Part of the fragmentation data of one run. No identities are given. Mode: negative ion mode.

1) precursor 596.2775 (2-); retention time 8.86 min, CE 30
M/Z,Int.
85.030,6.3
89.024,8.8
94.271,3.3
99.009,7.3
101.024,10.8
108.538,2.8
112.515,2.9
113.025,12.9
127.240,3.3
127.504,3.3
127.511,4.9
127.624,3.2
165.357,2.9
165.394,3.9
293.571,3.2
295.411,4.2
395.524,3.8
403.603,3.2
471.241,5.0
514.283,5.9
516.290,12.4
543.264,19.9
543.766,8.6
552.269,26.4
552.771,7.8
573.274,13.5
596.277,16.5
943.537,5.8
944.535,3.4
1036.779,3.6
1087.542,10.8
1088.544,5.0
1147.577,100.0
1148.580,39.6
1149.580,9.2

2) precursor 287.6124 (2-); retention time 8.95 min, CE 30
M/Z,Int.
52.061,1.4
52.316,1.5
52.527,1.8
87.586,1.5
96.960,49.9
162.003,1.8
165.019,3.0
192.759,1.7
241.120,2.4
287.612,100.0
372.737,1.9
394.597,2.0
478.264,22.8
479.268,6.5

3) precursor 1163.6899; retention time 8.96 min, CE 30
M/Z,Int.
231.187,69.5
348.060,75.7
772.661,97.7
930.721,100.0

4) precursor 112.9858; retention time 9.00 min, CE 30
M/Z,Int.
58.640,18.2
59.918,16.1
66.209,17.2
73.480,18.0
97.437,100.0
97.444,61.3
110.076,22.1

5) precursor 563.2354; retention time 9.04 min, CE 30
M/Z,Int.
67.852,100.0
91.810,14.1
97.441,58.5
101.733,12.8
135.566,13.4
181.238,14.7
186.019,12.4
196.734,12.8
196.914,12.8
201.813,15.1

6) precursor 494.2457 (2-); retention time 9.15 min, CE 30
M/Z,Int.
71.014,13.1
73.030,4.8
75.009,6.8
78.959,21.5
85.030,12.5
101.025,14.3
113.025,14.2
122.985,5.6
125.035,2.0
131.035,3.3
138.381,2.5
141.386,2.1
154.070,2.2
161.046,4.6
168.043,8.0
182.059,3.9
202.517,2.3
227.004,2.4
387.891,2.7
390.219,4.8
390.718,2.8
405.208,2.5
471.242,100.0
471.310,4.9
471.745,56.3
472.244,6.1
543.431,2.6
665.221,3.1
742.456,2.9
772.188,3.2
781.463,23.5
782.465,6.9
943.520,4.3
948.120,2.5

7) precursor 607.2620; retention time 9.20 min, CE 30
M/Z,Int.
57.053,91.7
93.642,74.3
246.264,87.2
276.659,100.0
307.461,84.1

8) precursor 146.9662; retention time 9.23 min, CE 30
M/Z,Int.
61.988,100.0
87.925,6.2
102.949,11.6
123.946,2.1

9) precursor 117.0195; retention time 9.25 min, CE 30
M/Z,Int.
57.478,44.2
58.543,40.5
58.577,37.8
60.748,46.6
68.414,71.5
68.417,100.0
73.055,47.6
97.442,52.2
104.399,41.6

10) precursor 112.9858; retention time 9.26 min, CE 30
M/Z,Int.
52.073,87.5
52.965,100.0
64.828,81.4

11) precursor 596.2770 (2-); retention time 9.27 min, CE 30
M/Z,Int.
85.029,5.1
95.014,2.6
99.009,4.1
101.024,9.1
113.024,9.7
131.036,3.6
161.046,3.2
471.241,9.0
472.243,2.4
543.266,5.7
552.268,4.9
552.771,5.9
573.275,100.0
573.776,48.2
574.276,8.0
645.574,2.1
811.472,9.1
925.533,3.6
943.523,15.0
944.527,3.4
1087.551,4.3
1147.586,8.5

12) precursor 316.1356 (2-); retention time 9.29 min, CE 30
M/Z,Int.
61.707,0.8
68.050,2.1
68.054,3.0
71.627,1.0
91.092,0.9
96.960,1.6
97.439,3.4
152.190,0.8
215.475,1.0
218.976,1.0
219.176,1.3
237.186,1.9
263.166,1.1
281.177,1.6
299.187,5.3
301.114,1.7
316.135,100.0
434.925,0.9

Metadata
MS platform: Thermo Scientific Q Exactive Plus
